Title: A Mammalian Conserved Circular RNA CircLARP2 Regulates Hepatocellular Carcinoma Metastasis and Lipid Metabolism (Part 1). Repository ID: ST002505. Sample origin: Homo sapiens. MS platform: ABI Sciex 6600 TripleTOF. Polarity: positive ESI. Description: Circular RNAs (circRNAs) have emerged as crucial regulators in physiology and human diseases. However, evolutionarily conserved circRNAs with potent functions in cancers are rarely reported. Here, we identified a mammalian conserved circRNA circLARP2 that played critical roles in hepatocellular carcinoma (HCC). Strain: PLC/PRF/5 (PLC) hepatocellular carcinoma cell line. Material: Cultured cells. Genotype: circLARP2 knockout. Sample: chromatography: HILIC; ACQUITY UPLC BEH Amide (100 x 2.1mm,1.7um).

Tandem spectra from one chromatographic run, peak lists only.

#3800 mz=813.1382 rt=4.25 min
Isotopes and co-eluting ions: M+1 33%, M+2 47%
strong (>30%): 208.012 377.066 475.036 546.109
medium (5-30%): 715.161
weak (<5%): 305.986 644.097

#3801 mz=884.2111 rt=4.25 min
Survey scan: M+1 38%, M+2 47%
strong (>30%): 377.063 546.112
medium (5-30%): 208.008 715.172
weak (<5%): 884.207

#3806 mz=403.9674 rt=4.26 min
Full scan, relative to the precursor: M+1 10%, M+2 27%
strong (>30%): 208.012
medium (5-30%): 136.939

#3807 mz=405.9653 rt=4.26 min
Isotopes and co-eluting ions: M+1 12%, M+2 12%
strong (>30%): 208.012 210.011
medium (5-30%): 40.962 94.929 136.938 138.941 176.878

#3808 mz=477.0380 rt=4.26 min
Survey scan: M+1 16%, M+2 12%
strong (>30%): 208.014 210.009
medium (5-30%): 94.926 209.012 281.008

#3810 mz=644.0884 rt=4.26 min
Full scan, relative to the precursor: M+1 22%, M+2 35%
strong (>30%): 208.018 377.063
medium (5-30%): 305.989
weak (<5%): 207.985 475.039 546.122

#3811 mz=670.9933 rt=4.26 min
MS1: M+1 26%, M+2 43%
strong (>30%): 208.012 305.991 377.063
medium (5-30%): 403.962 475.036

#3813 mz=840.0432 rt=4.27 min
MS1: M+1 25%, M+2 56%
strong (>30%): 377.058 475.036 546.118
medium (5-30%): 208.010 305.991 403.965 573.018 644.079 670.988 742.091

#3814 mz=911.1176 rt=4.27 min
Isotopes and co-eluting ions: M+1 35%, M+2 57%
strong (>30%): 377.069 475.033 546.109 644.094
medium (5-30%): 208.018 573.035 715.172 742.068 813.135
weak (<5%): 403.984

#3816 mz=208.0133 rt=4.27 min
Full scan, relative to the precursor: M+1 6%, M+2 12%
strong (>30%): 104.106 104.117 105.113 105.118 121.085

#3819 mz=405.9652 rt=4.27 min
strong (>30%): 208.014 210.013
medium (5-30%): 40.961 94.930 136.942 138.934

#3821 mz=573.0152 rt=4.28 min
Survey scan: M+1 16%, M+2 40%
strong (>30%): 208.014
medium (5-30%): 305.994 377.055

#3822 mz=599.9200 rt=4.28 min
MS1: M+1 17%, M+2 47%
strong (>30%): 208.012 305.991
medium (5-30%): 136.941 234.917 403.959

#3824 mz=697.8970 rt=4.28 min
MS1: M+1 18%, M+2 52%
strong (>30%): 208.016 305.991 403.967
medium (5-30%): 136.939 234.922 332.891

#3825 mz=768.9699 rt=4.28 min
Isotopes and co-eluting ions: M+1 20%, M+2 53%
strong (>30%): 208.014 305.989 377.066 403.967 475.042
medium (5-30%): 573.018
weak (<5%): 234.911 332.884 501.955

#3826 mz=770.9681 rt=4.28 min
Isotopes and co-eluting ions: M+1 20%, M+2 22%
strong (>30%): 208.018 305.989 307.995 377.060 379.058 403.967 405.967 475.036 477.029
medium (5-30%): 210.015 476.965 503.934 575.025 575.042

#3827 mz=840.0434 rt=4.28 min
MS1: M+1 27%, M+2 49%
strong (>30%): 377.066 475.042 546.112
medium (5-30%): 208.012 305.991 403.959 573.025 644.086 742.071

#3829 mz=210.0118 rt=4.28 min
strong (>30%): 40.963

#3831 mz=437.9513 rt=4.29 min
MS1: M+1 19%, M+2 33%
strong (>30%): 242.000

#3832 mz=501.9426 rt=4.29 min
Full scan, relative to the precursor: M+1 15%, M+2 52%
strong (>30%): 208.014
medium (5-30%): 136.939

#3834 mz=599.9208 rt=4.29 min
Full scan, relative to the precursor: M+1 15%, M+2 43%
strong (>30%): 208.016 305.994
medium (5-30%): 136.941 234.915
weak (<5%): 403.967

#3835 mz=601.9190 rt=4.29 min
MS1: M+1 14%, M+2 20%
strong (>30%): 208.012 210.013 307.988
medium (5-30%): 136.938 138.939 176.873 234.915 236.914 305.994 405.961
weak (<5%): 403.965

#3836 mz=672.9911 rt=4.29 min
strong (>30%): 208.016 210.017 377.063 379.063
medium (5-30%): 234.915 281.006 305.986 307.990 378.981 405.958 475.024 477.020 477.044
weak (<5%): 176.878

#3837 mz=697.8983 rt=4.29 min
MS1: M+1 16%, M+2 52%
strong (>30%): 208.016 305.989 403.965
medium (5-30%): 234.915 332.891
weak (<5%): 136.942

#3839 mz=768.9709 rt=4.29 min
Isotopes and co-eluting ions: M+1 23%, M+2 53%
strong (>30%): 208.012 305.991 377.055 403.970 475.039
medium (5-30%): 332.904 501.942 573.008
weak (<5%): 234.917

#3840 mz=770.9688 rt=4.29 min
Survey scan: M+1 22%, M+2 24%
strong (>30%): 208.016 305.989 307.985 377.066 379.063 403.979 405.967 475.055 477.038
medium (5-30%): 210.013 281.003 378.984 476.959 575.011

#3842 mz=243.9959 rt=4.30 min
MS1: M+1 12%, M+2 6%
strong (>30%): 40.964

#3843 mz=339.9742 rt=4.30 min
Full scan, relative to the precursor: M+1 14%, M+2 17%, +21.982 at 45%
strong (>30%): 242.000

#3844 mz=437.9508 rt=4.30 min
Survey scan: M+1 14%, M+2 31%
strong (>30%): 241.998
weak (<5%): 136.936

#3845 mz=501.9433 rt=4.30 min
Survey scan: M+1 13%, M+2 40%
strong (>30%): 208.016
medium (5-30%): 136.939

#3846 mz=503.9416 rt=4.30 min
strong (>30%): 208.012 210.011
medium (5-30%): 136.942 138.938 176.869

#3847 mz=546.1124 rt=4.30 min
strong (>30%): 208.012
medium (5-30%): 210.009
weak (<5%): 176.874 377.074

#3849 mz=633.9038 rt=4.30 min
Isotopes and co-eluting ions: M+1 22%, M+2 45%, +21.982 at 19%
strong (>30%): 241.995
medium (5-30%): 136.942 234.915 339.971 437.941

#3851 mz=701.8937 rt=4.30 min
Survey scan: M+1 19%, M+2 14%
strong (>30%): 208.016 210.011 305.989 307.993 405.969 407.959
medium (5-30%): 234.915 236.909 309.989 332.896 334.902 336.885 403.953 403.998

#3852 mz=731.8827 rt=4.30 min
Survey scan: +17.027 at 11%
strong (>30%): 242.000 339.974 437.958
medium (5-30%): 136.941 208.018 234.915 332.904 403.984 405.949 405.972 535.917

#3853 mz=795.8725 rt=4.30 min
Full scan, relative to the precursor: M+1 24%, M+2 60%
strong (>30%): 403.967 501.958
medium (5-30%): 208.020 234.917 306.001 332.894 430.882 599.910
weak (<5%): 528.849

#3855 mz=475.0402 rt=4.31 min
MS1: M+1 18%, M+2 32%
strong (>30%): 208.018

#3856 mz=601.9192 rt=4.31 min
strong (>30%): 208.014 210.013 305.989
medium (5-30%): 136.939 138.943 234.913 236.920 307.995 405.969

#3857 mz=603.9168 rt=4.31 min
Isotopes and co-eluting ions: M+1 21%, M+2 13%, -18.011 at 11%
strong (>30%): 208.014 210.015 307.995
medium (5-30%): 112.899 136.937 138.934 210.869 212.011 234.915 236.914 238.919 305.989 308.852 309.986

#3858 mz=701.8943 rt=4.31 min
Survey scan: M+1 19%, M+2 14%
strong (>30%): 208.010 210.011 305.993 307.998 405.966 407.959
medium (5-30%): 234.922 236.918 309.993 332.899 334.907 336.898 403.973 406.969

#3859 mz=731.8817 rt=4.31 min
strong (>30%): 241.998 339.969 437.944
medium (5-30%): 136.934 208.016 234.928 332.894 336.908 338.003 405.944 535.937

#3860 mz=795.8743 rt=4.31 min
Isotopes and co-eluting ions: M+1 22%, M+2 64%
strong (>30%): 403.964
medium (5-30%): 208.016 234.928 305.986 332.883 501.942 599.907

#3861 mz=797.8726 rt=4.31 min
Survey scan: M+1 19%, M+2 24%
strong (>30%): 305.984 332.899 403.976 405.964 503.949 601.922
medium (5-30%): 208.012 307.988 334.884 372.818 443.895 501.939 599.914 599.948

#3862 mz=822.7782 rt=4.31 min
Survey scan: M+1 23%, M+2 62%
strong (>30%): 332.891 430.871 528.855
medium (5-30%): 234.915

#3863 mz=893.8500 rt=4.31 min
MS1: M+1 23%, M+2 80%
strong (>30%): 332.899 403.967 501.951 599.927
medium (5-30%): 305.986 430.859 528.846 697.908
weak (<5%): 234.915 697.948

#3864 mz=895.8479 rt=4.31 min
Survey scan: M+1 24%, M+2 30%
strong (>30%): 403.973 405.972 501.933 503.931 599.921 601.932
medium (5-30%): 234.917 305.989 332.894 334.879 334.899 530.838 699.899 699.925

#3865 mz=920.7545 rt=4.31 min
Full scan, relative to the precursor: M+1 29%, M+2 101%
strong (>30%): 332.896 528.849 626.814
medium (5-30%): 234.919 430.871

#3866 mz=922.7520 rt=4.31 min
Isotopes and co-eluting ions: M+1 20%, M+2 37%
strong (>30%): 332.899 334.899 528.859 530.848 628.832
medium (5-30%): 234.911 430.871 432.859 626.825

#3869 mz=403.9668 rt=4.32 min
strong (>30%): 208.014
medium (5-30%): 136.941

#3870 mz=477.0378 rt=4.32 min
strong (>30%): 208.006 210.013 281.015
medium (5-30%): 136.941 209.012 318.969 318.979

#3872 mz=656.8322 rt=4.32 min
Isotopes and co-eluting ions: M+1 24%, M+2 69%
strong (>30%): 166.947 234.913 264.916 332.889 362.906
medium (5-30%): 136.941 236.918
weak (<5%): 138.934 164.941 334.899 460.865

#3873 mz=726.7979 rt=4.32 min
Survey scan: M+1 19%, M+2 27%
strong (>30%): 234.915 332.891 334.897
medium (5-30%): 136.941 236.916 372.829 430.868 432.877 530.842

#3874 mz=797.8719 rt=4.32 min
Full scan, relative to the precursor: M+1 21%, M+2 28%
strong (>30%): 305.984 332.894 403.962 405.967 501.939 503.940 601.905
medium (5-30%): 208.010 234.919 236.916 307.998 334.894 503.981 599.935

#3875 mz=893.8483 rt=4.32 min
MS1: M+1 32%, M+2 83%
strong (>30%): 403.965 501.942 599.911
medium (5-30%): 208.018 234.907 234.922 305.981 332.896 430.874 430.894 528.830 697.867 697.893 766.733

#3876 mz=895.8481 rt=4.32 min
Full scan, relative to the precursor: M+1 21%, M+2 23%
strong (>30%): 403.965 405.964 501.936 501.961 503.937 503.953 599.917 601.912
medium (5-30%): 234.917 305.981 332.894 334.889 530.845 699.880

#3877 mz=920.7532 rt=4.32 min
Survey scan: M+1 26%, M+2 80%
strong (>30%): 332.896 430.865 528.852 626.832
weak (<5%): 234.915

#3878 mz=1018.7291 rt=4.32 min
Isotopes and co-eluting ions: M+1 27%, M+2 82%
strong (>30%): 528.843 626.818
medium (5-30%): 332.891 430.862 724.817

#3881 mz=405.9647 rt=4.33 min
strong (>30%): 208.022 210.015
medium (5-30%): 40.964 94.929 94.937 136.939 138.938

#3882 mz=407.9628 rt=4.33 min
strong (>30%): 210.011 212.009
medium (5-30%): 40.959 94.932 96.929 136.936 137.944 138.943 178.865 193.842 208.010 209.008 211.014 211.925

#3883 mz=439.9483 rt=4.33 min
strong (>30%): 241.998 243.993
medium (5-30%): 40.958 176.880 243.237 243.254
